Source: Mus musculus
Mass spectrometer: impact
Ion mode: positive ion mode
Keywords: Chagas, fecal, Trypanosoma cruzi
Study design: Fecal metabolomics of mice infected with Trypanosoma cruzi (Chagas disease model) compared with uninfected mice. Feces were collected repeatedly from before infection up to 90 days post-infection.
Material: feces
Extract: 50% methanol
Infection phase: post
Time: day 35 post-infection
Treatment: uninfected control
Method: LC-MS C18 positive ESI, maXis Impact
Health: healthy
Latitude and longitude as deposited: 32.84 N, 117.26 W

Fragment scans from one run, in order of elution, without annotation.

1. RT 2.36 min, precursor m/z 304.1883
(72.087,15)
(74.066,19)
(84.086,17)
(85.033,13)
(86.101,66)
(100.081,100)
(101.077,13)
(110.075,45)
(125.064,12)
(127.090,14)
(130.091,13)
(132.106,41)
(137.064,13)
(137.112,33)
(145.102,72)
(146.086,26)
(239.026,19)
(245.131,11)
(257.035,15)
(263.908,29)
(264.206,12)
(285.004,11)

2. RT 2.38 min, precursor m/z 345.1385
(84.050,15)
(84.086,11)
(86.100,9)
(91.060,9)
(110.076,19)
(116.076,14)
(119.054,17)
(132.048,13)
(136.080,100)
(137.080,14)
(150.058,15)
(151.065,14)
(155.085,13)
(183.117,11)
(195.079,15)
(231.100,13)
(245.038,10)
(257.104,10)
(259.121,17)
(284.118,21)
(302.128,32)
(327.121,38)

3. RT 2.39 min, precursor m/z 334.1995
(74.067,10)
(84.050,16)
(86.102,26)
(102.060,46)
(107.054,11)
(110.076,7)
(112.081,19)
(130.091,100)
(132.106,29)
(136.079,13)
(155.085,17)
(157.102,10)
(173.097,32)
(175.112,32)
(187.146,10)
(197.131,12)
(215.147,8)
(232.111,7)
(233.154,14)
(243.136,11)
(272.163,9)
(291.014,10)

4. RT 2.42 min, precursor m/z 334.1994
(74.067,12)
(84.050,12)
(86.102,27)
(102.061,25)
(107.055,13)
(110.077,8)
(112.081,13)
(130.091,100)
(131.093,6)
(132.106,23)
(136.080,10)
(155.086,9)
(157.101,14)
(173.097,16)
(175.112,30)
(185.168,6)
(187.149,10)
(197.133,11)
(203.106,6)
(233.154,12)
(272.163,8)
(291.014,7)

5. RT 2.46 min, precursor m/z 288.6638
(70.071,21)
(72.089,8)
(84.086,34)
(86.102,9)
(91.060,10)
(107.053,100)
(110.077,9)
(120.085,67)
(121.088,9)
(129.105,19)
(130.091,28)
(136.081,19)
(137.066,9)
(147.119,16)
(162.989,28)
(172.081,9)
(175.124,21)
(181.000,21)
(199.008,9)
(234.959,12)
(244.167,26)
(263.909,12)

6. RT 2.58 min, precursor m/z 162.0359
(79.059,4)
(89.044,32)
(90.046,3)
(91.059,3)
(104.056,2)
(105.051,6)
(106.071,4)
(107.054,15)
(116.054,100)
(117.039,3)
(117.059,13)
(119.023,6)
(128.027,4)
(133.057,9)
(134.064,31)
(135.069,2)
(144.049,67)
(145.055,12)
(146.064,5)
(148.011,3)
(148.043,4)
(160.045,2)

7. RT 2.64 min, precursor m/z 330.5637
(134.065,4)
(144.049,5)
(162.059,100)
(163.062,9)
(174.027,2)
(190.054,5)
(192.037,5)
(202.021,7)
(208.064,4)
(210.048,8)
(218.016,2)
(220.032,9)
(228.058,6)
(236.028,3)
(238.042,14)
(246.011,7)
(254.037,7)
(256.053,14)
(264.021,16)
(282.032,39)
(283.036,3)
(300.041,6)

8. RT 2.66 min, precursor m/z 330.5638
(134.064,4)
(144.049,5)
(148.044,2)
(162.059,100)
(163.063,9)
(190.054,5)
(192.037,4)
(202.022,7)
(208.065,4)
(210.048,8)
(220.032,9)
(228.058,6)
(236.027,4)
(238.042,14)
(246.011,6)
(254.037,7)
(256.053,13)
(264.021,15)
(265.025,2)
(282.032,36)
(283.034,3)
(300.042,5)

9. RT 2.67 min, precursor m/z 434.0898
(162.059,55)
(163.062,6)
(190.053,9)
(191.057,1)
(202.020,1)
(208.064,10)
(209.066,1)
(220.033,1)
(230.046,100)
(231.049,5)
(236.041,1)
(238.042,2)
(246.011,5)
(256.052,3)
(264.021,13)
(265.025,2)
(282.032,30)
(283.035,4)
(300.041,5)

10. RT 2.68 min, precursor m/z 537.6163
(162.059,100)
(163.063,10)
(190.054,32)
(191.057,4)
(208.064,50)
(209.067,7)
(236.043,4)
(238.043,1)
(246.011,7)
(256.053,2)
(264.021,18)
(265.025,2)
(282.032,51)
(283.034,7)
(300.042,8)
(331.068,1)
(453.062,71)
(454.066,17)
(455.066,3)
(457.054,1)
(471.073,22)
(472.077,6)

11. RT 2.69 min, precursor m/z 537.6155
(162.059,100)
(163.062,11)
(190.054,36)
(191.057,4)
(208.064,53)
(209.068,6)
(236.044,5)
(238.043,1)
(246.011,7)
(256.054,2)
(264.021,23)
(265.025,2)
(282.032,50)
(283.035,6)
(300.042,8)
(301.046,1)
(328.039,2)
(453.063,70)
(454.067,17)
(455.066,3)
(471.073,23)
(472.076,5)

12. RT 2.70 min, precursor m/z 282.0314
(84.087,12)
(86.103,35)
(110.075,19)
(120.086,11)
(129.106,11)
(130.090,11)
(136.080,22)
(137.064,100)
(138.067,9)
(146.088,10)
(147.096,40)
(159.095,22)
(162.059,47)
(171.099,16)
(177.060,12)
(186.106,10)
(202.023,12)
(214.101,24)
(225.082,9)
(256.052,9)
(264.019,10)
(282.031,15)

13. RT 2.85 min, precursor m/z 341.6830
(84.087,8)
(86.102,29)
(110.076,100)
(120.085,8)
(129.107,11)
(130.091,13)
(136.081,11)
(141.069,7)
(141.106,6)
(146.065,7)
(147.117,9)
(156.081,7)
(162.059,25)
(176.058,8)
(190.055,8)
(221.104,10)
(235.086,8)
(249.101,9)
(267.109,11)
(295.096,8)
(306.122,13)
(324.132,15)

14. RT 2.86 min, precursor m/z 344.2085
(70.070,7)
(84.086,16)
(86.102,52)
(102.060,10)
(110.076,100)
(129.106,11)
(130.092,17)
(136.082,10)
(141.107,12)
(147.116,16)
(159.079,7)
(201.129,10)
(207.092,8)
(215.144,11)
(221.106,9)
(252.112,7)
(253.097,10)
(262.145,7)
(267.110,9)
(306.123,11)
(324.133,13)
(328.008,10)

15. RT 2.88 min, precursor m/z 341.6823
(84.086,9)
(86.102,32)
(102.061,8)
(110.076,100)
(120.086,8)
(129.107,11)
(130.091,9)
(136.081,7)
(141.107,9)
(156.082,10)
(159.079,8)
(162.060,14)
(186.127,8)
(207.093,8)
(221.107,14)
(249.099,8)
(252.112,7)
(253.096,9)
(267.111,7)
(296.139,7)
(306.123,15)
(324.135,16)

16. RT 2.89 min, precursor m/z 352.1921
(84.051,14)
(84.087,17)
(86.101,100)
(110.077,40)
(116.076,14)
(120.084,20)
(129.108,40)
(130.095,24)
(136.081,85)
(141.108,13)
(143.122,40)
(147.118,36)
(156.081,13)
(156.107,19)
(162.061,14)
(165.059,29)
(173.131,20)
(182.086,51)
(187.149,23)
(193.101,16)
(201.126,22)
(248.144,20)

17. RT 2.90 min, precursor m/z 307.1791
(70.071,100)
(72.086,13)
(84.086,24)
(86.101,32)
(110.076,31)
(112.091,66)
(120.086,15)
(129.106,18)
(130.071,14)
(130.090,15)
(136.079,15)
(137.064,35)
(147.117,11)
(162.059,12)
(175.122,37)
(203.036,28)
(221.048,32)
(221.105,9)
(264.212,9)
(272.174,9)
(305.159,11)
(307.177,16)

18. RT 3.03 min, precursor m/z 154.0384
(77.043,4)
(95.055,4)
(102.051,12)
(104.053,6)
(105.048,8)
(117.063,9)
(119.052,4)
(128.055,63)
(129.062,100)
(130.069,31)
(132.049,39)
(133.055,5)
(134.062,5)
(145.060,8)
(146.065,43)
(147.067,5)

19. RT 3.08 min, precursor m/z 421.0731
(86.101,11)
(120.086,13)
(136.080,19)
(146.064,17)
(159.096,10)
(162.060,12)
(170.065,8)
(186.026,7)
(202.021,7)
(220.032,8)
(222.047,14)
(230.016,16)
(230.045,12)
(238.042,10)
(240.058,14)
(248.026,46)
(266.037,100)
(267.041,11)
(276.200,10)
(284.046,14)
(321.219,7)
(339.230,14)

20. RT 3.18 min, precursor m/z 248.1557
(84.087,17)
(91.059,10)
(103.058,7)
(104.067,5)
(107.054,11)
(112.117,20)
(113.075,13)
(119.054,6)
(120.061,9)
(129.144,5)
(131.054,11)
(155.122,58)
(156.126,5)
(178.081,5)
(179.089,4)
(182.076,8)
(197.099,5)
(207.084,7)
(210.071,15)
(211.077,5)
(225.095,100)
(226.097,13)

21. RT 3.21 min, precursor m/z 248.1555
(84.087,14)
(91.059,9)
(103.059,6)
(104.067,6)
(107.054,14)
(112.117,22)
(113.076,12)
(119.054,9)
(120.061,9)
(129.143,4)
(131.054,12)
(155.122,60)
(156.125,4)
(179.089,8)
(182.076,8)
(197.100,6)
(207.085,7)
(210.071,15)
(211.077,5)
(225.095,100)
(226.098,14)
(229.206,4)

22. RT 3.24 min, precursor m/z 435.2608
(70.072,38)
(72.087,26)
(84.086,26)
(86.102,100)
(110.077,25)
(120.085,38)
(129.107,31)
(130.092,27)
(136.080,30)
(147.117,31)
(173.132,18)
(185.169,80)
(199.111,80)
(204.138,64)
(215.143,33)
(227.107,84)
(285.103,20)
(301.152,23)
(318.179,44)
(329.187,26)
(340.189,21)
(431.264,27)

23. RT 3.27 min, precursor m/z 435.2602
(70.071,31)
(84.086,34)
(86.102,100)
(110.076,40)
(120.086,56)
(129.107,40)
(130.091,26)
(136.080,53)
(147.117,25)
(159.096,23)
(178.061,23)
(185.169,58)
(199.111,47)
(201.127,19)
(204.138,40)
(215.142,29)
(227.107,70)
(301.152,18)
(303.114,33)
(318.179,38)
(329.185,30)
(431.259,19)

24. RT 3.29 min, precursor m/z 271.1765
(84.086,23)
(107.054,100)
(108.058,5)
(112.117,37)
(113.075,14)
(120.085,8)
(121.068,8)
(129.143,7)
(133.070,5)
(135.048,23)
(148.056,8)
(150.072,52)
(151.078,9)
(155.122,48)
(163.080,19)
(165.096,19)
(187.038,5)
(191.074,41)
(192.078,6)
(197.132,6)
(206.121,11)
(223.030,6)

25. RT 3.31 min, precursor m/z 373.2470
(83.066,17)
(84.050,48)
(86.102,100)
(101.076,14)
(110.076,25)
(120.086,31)
(129.071,28)
(132.107,26)
(136.080,13)
(141.070,17)
(146.064,20)
(152.111,24)
(169.138,17)
(196.148,92)
(197.133,85)
(214.159,40)
(223.031,18)
(241.039,19)
(242.152,25)
(243.138,14)
(245.188,12)
(315.173,15)

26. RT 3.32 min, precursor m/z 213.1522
(77.044,3)
(79.060,15)
(81.075,5)
(83.055,8)
(84.965,2)
(91.059,8)
(93.075,32)
(95.089,3)
(97.069,5)
(105.049,5)
(105.075,6)
(107.091,17)
(111.086,3)
(131.089,3)
(133.106,15)
(135.122,100)
(136.124,8)
(139.081,3)
(149.138,5)
(151.118,3)
(153.133,4)
(195.092,4)

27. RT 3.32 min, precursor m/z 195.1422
(79.061,14)
(81.076,11)
(91.060,13)
(93.076,17)
(95.054,8)
(105.049,8)
(105.075,7)
(107.056,5)
(107.091,18)
(129.059,5)
(133.105,10)
(135.049,7)
(135.122,100)
(136.126,6)
(137.066,8)
(147.068,11)
(156.980,5)
(159.117,4)
(174.988,6)

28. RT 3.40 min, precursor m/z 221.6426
(72.086,2)
(77.045,2)
(79.061,1)
(95.054,2)
(100.080,2)
(105.049,2)
(107.054,100)
(108.057,7)
(112.119,2)
(116.054,5)
(121.070,3)
(134.065,8)
(144.049,14)
(148.043,4)
(149.064,3)
(162.059,73)
(163.061,6)
(165.027,2)
(176.984,2)
(203.989,2)
(206.121,18)
(207.124,1)

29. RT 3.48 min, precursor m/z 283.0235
(70.073,1)
(86.011,6)
(86.995,1)
(92.055,9)
(107.057,1)
(108.049,12)
(110.076,2)
(125.011,2)
(130.021,2)
(130.070,2)
(132.016,15)
(135.088,1)
(136.081,2)
(152.021,100)
(153.024,5)
(154.018,4)
(156.016,9)
(164.020,1)
(177.014,2)
(191.035,1)
(195.993,1)
(235.003,4)

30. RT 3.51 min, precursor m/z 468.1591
(86.103,5)
(107.054,2)
(110.076,3)
(120.085,5)
(136.080,4)
(137.065,7)
(147.048,2)
(159.093,2)
(205.136,2)
(206.121,23)
(235.148,3)
(236.131,14)
(250.148,4)
(277.194,3)
(294.033,2)
(307.204,3)
(324.231,3)
(352.080,2)
(425.962,2)
(443.968,7)
(455.257,10)
(468.159,100)

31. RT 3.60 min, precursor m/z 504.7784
(70.072,10)
(72.087,10)
(86.102,28)
(110.076,32)
(120.085,20)
(132.106,9)
(136.080,9)
(137.063,27)
(185.167,7)
(229.158,26)
(236.132,100)
(237.135,14)
(250.147,21)
(252.114,11)
(279.138,16)
(307.205,10)
(409.220,9)
(437.214,9)
(438.172,7)
(485.267,34)
(486.268,14)
(502.292,63)

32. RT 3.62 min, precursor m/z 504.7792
(72.087,12)
(86.102,47)
(110.076,36)
(120.085,24)
(136.080,18)
(137.064,23)
(159.095,18)
(185.168,14)
(199.185,12)
(201.126,11)
(215.142,16)
(229.159,37)
(236.131,100)
(237.134,15)
(250.148,17)
(252.112,14)
(279.140,19)
(324.134,13)
(409.223,14)
(485.266,35)
(486.269,14)
(502.294,51)

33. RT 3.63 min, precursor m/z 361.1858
(70.071,2)
(72.088,2)
(84.049,2)
(84.085,2)
(86.102,9)
(110.075,4)
(116.075,2)
(120.085,9)
(129.107,2)
(132.108,2)
(133.034,2)
(136.080,4)
(137.065,5)
(147.119,2)
(159.093,2)
(180.108,3)
(225.091,2)
(235.003,6)
(281.005,5)
(289.165,100)
(290.168,13)
(361.186,73)

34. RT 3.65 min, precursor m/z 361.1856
(84.049,4)
(86.102,30)
(87.105,8)
(95.090,5)
(110.077,8)
(120.062,4)
(120.086,15)
(130.091,5)
(131.092,4)
(136.079,6)
(137.064,7)
(193.164,6)
(199.184,6)
(235.003,7)
(245.132,4)
(271.099,4)
(281.016,5)
(289.165,100)
(290.169,6)
(291.174,5)
(303.179,4)
(361.186,73)

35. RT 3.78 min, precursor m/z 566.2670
(86.103,34)
(110.076,33)
(116.076,12)
(120.085,24)
(130.070,100)
(131.073,13)
(132.106,19)
(136.080,23)
(156.082,12)
(159.096,89)
(162.080,18)
(187.090,12)
(187.149,12)
(212.107,19)
(215.144,13)
(233.154,34)
(234.140,27)
(235.123,47)
(263.142,12)
(275.161,11)
(331.156,28)
(484.309,13)

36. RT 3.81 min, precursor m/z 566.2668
(86.102,38)
(110.077,30)
(116.076,23)
(120.085,28)
(130.069,76)
(132.106,15)
(136.080,39)
(159.096,100)
(160.104,20)
(162.080,23)
(180.105,18)
(197.133,15)
(212.106,22)
(213.128,13)
(215.141,13)
(229.158,14)
(233.154,25)
(234.139,17)
(235.122,48)
(275.167,14)
(331.154,28)
(484.303,24)

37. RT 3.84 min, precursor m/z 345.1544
(86.102,9)
(95.087,4)
(110.076,10)
(120.084,8)
(130.070,9)
(131.091,4)
(136.082,7)
(137.064,6)
(144.084,4)
(146.120,8)
(147.120,6)
(157.105,4)
(159.124,4)
(215.126,5)
(225.098,4)
(273.134,100)
(274.138,10)
(287.149,12)
(299.114,4)
(309.089,4)
(327.103,9)
(345.154,96)

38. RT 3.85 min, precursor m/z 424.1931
(70.072,3)
(86.102,8)
(110.077,7)
(120.086,15)
(124.080,16)
(129.108,4)
(130.090,3)
(136.080,6)
(137.065,4)
(159.095,4)
(166.089,3)
(167.074,18)
(173.133,3)
(180.106,100)
(181.108,13)
(185.172,3)
(193.096,3)
(227.095,3)
(254.071,3)
(303.173,17)
(304.178,3)
(422.258,3)

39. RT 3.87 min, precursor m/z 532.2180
(86.102,13)
(110.077,9)
(116.075,9)
(120.085,12)
(130.091,6)
(132.071,5)
(147.117,4)
(155.086,5)
(156.082,5)
(173.133,6)
(199.185,12)
(201.129,5)
(227.178,6)
(243.174,5)
(245.152,10)
(263.141,9)
(281.007,7)
(285.139,5)
(381.215,4)
(450.297,7)
(530.200,4)
(532.218,100)

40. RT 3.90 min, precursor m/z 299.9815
(177.016,44)
(178.019,3)
(189.967,25)
(193.977,33)
(194.980,5)
(196.010,4)
(203.031,8)
(207.978,45)
(208.982,3)
(225.988,70)
(226.991,7)
(227.987,3)
(235.003,100)
(236.006,14)
(237.000,6)
(243.998,81)
(245.000,6)
(245.995,5)
(262.008,6)
(281.008,21)
(283.975,4)
(292.977,3)

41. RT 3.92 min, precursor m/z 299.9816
(177.016,51)
(178.018,5)
(189.967,24)
(193.976,36)
(196.009,4)
(203.031,7)
(207.978,48)
(208.982,5)
(225.988,80)
(226.990,7)
(227.983,3)
(235.003,100)
(236.007,15)
(237.000,6)
(243.998,88)
(245.001,8)
(245.997,5)
(262.009,5)
(281.007,22)
(282.009,3)
(283.976,4)
(292.978,4)

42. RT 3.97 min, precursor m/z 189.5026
(125.009,14)
(154.991,28)
(156.009,15)
(163.997,100)
(164.020,37)
(164.999,13)
(173.002,66)
(174.003,12)
(176.020,17)
(177.015,82)
(186.996,11)

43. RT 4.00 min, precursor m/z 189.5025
(97.014,14)
(119.093,13)
(125.009,24)
(145.986,15)
(163.998,100)
(164.020,74)
(164.998,16)
(173.002,100)
(174.003,13)
(176.010,52)
(177.016,87)
(177.997,28)
(187.000,17)

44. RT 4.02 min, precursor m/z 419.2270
(86.101,4)
(107.091,2)
(110.075,2)
(120.085,6)
(130.071,2)
(159.096,4)
(161.063,2)
(167.076,5)
(180.105,3)
(181.052,3)
(240.165,2)
(241.135,2)
(281.009,2)
(292.233,2)
(347.207,100)
(348.209,19)
(349.211,3)
(361.219,2)
(374.974,2)
(394.123,2)
(417.210,2)
(419.228,93)

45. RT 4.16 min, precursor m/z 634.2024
(281.007,1)
(500.216,2)
(518.225,3)
(519.228,1)
(520.233,1)
(522.248,4)
(534.219,13)
(535.224,4)
(536.236,100)
(537.239,31)
(538.239,9)
(539.238,2)
(540.226,2)
(552.232,1)
(554.247,8)
(555.253,3)

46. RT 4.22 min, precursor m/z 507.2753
(86.101,8)
(116.074,11)
(120.086,14)
(126.026,22)
(144.103,8)
(161.137,6)
(169.139,6)
(175.154,10)
(180.106,8)
(185.136,7)
(203.145,8)
(213.163,19)
(214.167,14)
(221.157,22)
(241.158,8)
(263.142,9)
(382.259,44)
(383.266,10)
(435.258,46)
(436.263,7)
(505.308,9)
(507.276,100)

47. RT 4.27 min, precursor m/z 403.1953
(110.079,2)
(111.087,2)
(117.076,2)
(119.089,2)
(120.086,3)
(121.070,1)
(133.107,1)
(151.116,2)
(170.122,1)
(180.108,2)
(273.131,2)
(273.171,13)
(274.176,1)
(331.175,100)
(332.179,16)
(333.178,3)
(345.191,10)
(346.192,2)
(348.295,2)
(369.247,2)
(401.294,1)
(403.196,92)

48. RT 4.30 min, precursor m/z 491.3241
(72.087,12)
(86.101,55)
(87.103,8)
(116.076,27)
(120.085,93)
(121.088,8)
(125.005,8)
(166.091,15)
(184.077,100)
(185.169,81)
(186.172,15)
(199.184,21)
(213.164,65)
(214.166,8)
(227.178,8)
(233.169,38)
(234.170,8)
(261.164,15)
(263.142,8)
(279.174,39)
(280.176,9)
(491.330,8)

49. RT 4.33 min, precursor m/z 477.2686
(86.102,2)
(116.074,2)
(120.087,4)
(126.026,3)
(147.120,3)
(180.104,3)
(229.081,2)
(247.087,5)
(271.128,2)
(319.245,2)
(333.176,2)
(351.186,9)
(352.187,3)
(369.197,7)
(370.199,3)
(405.248,79)
(406.254,17)
(407.253,3)
(433.156,2)
(451.170,4)
(462.265,3)
(477.268,100)

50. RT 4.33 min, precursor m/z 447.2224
(72.087,8)
(110.078,5)
(120.085,13)
(136.078,6)
(137.064,61)
(138.067,5)
(147.120,5)
(156.081,5)
(179.073,16)
(250.147,74)
(251.151,11)
(267.175,47)
(268.176,6)
(317.166,6)
(317.196,10)
(324.150,5)
(369.069,15)
(375.201,89)
(376.202,18)
(387.081,12)
(445.237,7)
(447.223,100)

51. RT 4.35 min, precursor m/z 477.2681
(120.084,1)
(124.080,2)
(126.027,5)
(180.107,2)
(247.087,2)
(281.004,1)
(333.177,3)
(337.253,1)
(351.188,8)
(352.189,2)
(369.196,6)
(399.126,1)
(405.182,2)
(405.247,75)
(406.251,16)
(407.256,2)
(419.265,1)
(433.158,1)
(451.165,2)
(462.265,2)
(475.267,2)
(477.268,100)

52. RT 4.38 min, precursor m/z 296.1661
(81.063,11)
(81.074,9)
(96.086,30)
(110.065,51)
(124.080,100)
(125.088,45)
(126.095,14)
(136.080,34)
(164.075,50)
(180.104,13)
(210.124,12)
(211.126,61)
(212.130,24)
(225.143,30)
(239.158,11)
(265.136,12)
(269.132,17)
(270.139,22)
(271.149,22)
(283.147,16)
(285.162,87)
(286.166,17)

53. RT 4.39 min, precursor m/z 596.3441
(271.147,1)
(285.162,2)
(337.254,1)
(343.168,48)
(344.174,100)
(345.177,33)
(346.180,4)
(462.269,3)
(468.250,20)
(469.256,18)
(470.264,9)
(471.267,2)
(593.333,33)
(594.337,17)
(596.350,1)

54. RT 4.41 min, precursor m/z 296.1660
(83.092,14)
(96.086,21)
(107.091,11)
(110.065,33)
(124.081,100)
(125.087,26)
(133.105,14)
(136.080,33)
(164.075,36)
(165.074,10)
(166.093,11)
(211.126,29)
(212.133,18)
(225.143,11)
(236.145,11)
(265.137,11)
(269.131,17)
(270.140,12)
(271.148,15)
(283.142,11)
(285.162,79)
(286.164,20)

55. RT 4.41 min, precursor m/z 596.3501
(271.148,1)
(285.163,2)
(337.256,3)
(343.168,48)
(344.175,100)
(345.178,40)
(346.181,5)
(462.270,5)
(463.273,2)
(467.239,1)
(468.251,19)
(469.257,18)
(470.266,19)
(471.269,5)
(593.333,32)
(594.337,16)
(596.352,4)

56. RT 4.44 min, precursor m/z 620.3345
(148.008,69)
(206.121,100)
(277.194,75)
(373.178,89)
(395.258,47)
(454.272,76)
(455.270,29)
(464.219,33)
(465.226,34)
(466.236,90)
(467.242,43)
(472.282,63)
(473.285,20)
(484.250,68)
(485.252,23)
(502.261,63)
(503.266,22)
(520.271,80)
(521.274,21)
(522.248,20)
(591.319,31)
(620.334,26)

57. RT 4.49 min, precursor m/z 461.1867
(86.103,8)
(116.075,7)
(120.085,20)
(130.056,17)
(137.063,24)
(177.059,7)
(185.137,7)
(228.052,15)
(250.149,8)
(286.181,10)
(304.196,18)
(307.095,7)
(323.106,8)
(336.115,9)
(364.146,13)
(372.153,10)
(373.147,11)
(384.156,19)
(393.163,13)
(459.242,12)
(459.282,30)
(461.186,100)

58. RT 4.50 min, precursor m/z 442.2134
(110.074,7)
(120.084,9)
(124.079,7)
(131.079,7)
(133.033,7)
(137.064,100)
(138.067,8)
(145.033,34)
(159.122,7)
(177.059,84)
(201.059,11)
(250.147,43)
(256.068,9)
(267.173,22)
(291.069,15)
(323.094,63)
(324.099,14)
(375.237,14)
(420.149,7)
(422.161,11)
(439.187,19)
(440.202,9)

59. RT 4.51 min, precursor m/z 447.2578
(95.091,3)
(110.077,6)
(124.080,4)
(133.035,4)
(134.032,5)
(136.065,5)
(137.064,7)
(140.112,4)
(145.105,3)
(151.118,4)
(156.081,6)
(197.137,3)
(213.165,4)
(253.198,5)
(271.206,3)
(293.212,3)
(351.186,3)
(375.238,98)
(376.242,20)
(377.242,3)
(445.256,3)
(447.260,100)

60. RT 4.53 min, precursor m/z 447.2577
(110.076,5)
(124.080,4)
(134.032,2)
(136.066,2)
(137.064,2)
(140.111,3)
(145.105,2)
(147.120,2)
(149.136,2)
(156.080,2)
(177.061,2)
(253.195,2)
(287.201,2)
(293.214,2)
(317.198,2)
(351.187,3)
(369.194,3)
(375.238,100)
(376.241,24)
(377.242,4)
(445.258,2)
(447.258,87)

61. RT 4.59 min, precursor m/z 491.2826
(86.102,4)
(116.077,2)
(120.086,5)
(147.119,2)
(149.101,2)
(203.150,2)
(229.160,2)
(233.167,7)
(261.160,3)
(312.199,2)
(333.177,3)
(351.188,8)
(352.188,2)
(361.221,2)
(369.196,7)
(387.204,3)
(419.264,83)
(420.266,18)
(421.273,5)
(472.344,2)
(489.324,5)
(491.285,100)

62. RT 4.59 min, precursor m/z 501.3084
(86.102,12)
(98.102,28)
(116.075,20)
(126.027,33)
(134.101,13)
(147.121,9)
(159.122,9)
(208.069,15)
(213.165,8)
(217.173,45)
(229.161,15)
(245.168,100)
(246.171,16)
(273.162,46)
(274.166,10)
(317.066,14)
(337.253,15)
(338.259,9)
(462.268,20)
(463.272,13)
(464.284,15)
(498.318,10)

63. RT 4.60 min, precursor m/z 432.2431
(107.093,12)
(109.106,13)
(118.090,22)
(119.092,13)
(133.105,15)
(137.065,12)
(145.104,11)
(146.032,20)
(149.136,11)
(160.047,11)
(162.118,22)
(165.094,24)
(166.097,12)
(228.053,73)
(229.059,100)
(240.110,28)
(258.118,21)
(291.199,15)
(293.212,17)
(304.122,19)
(414.233,24)
(432.244,18)
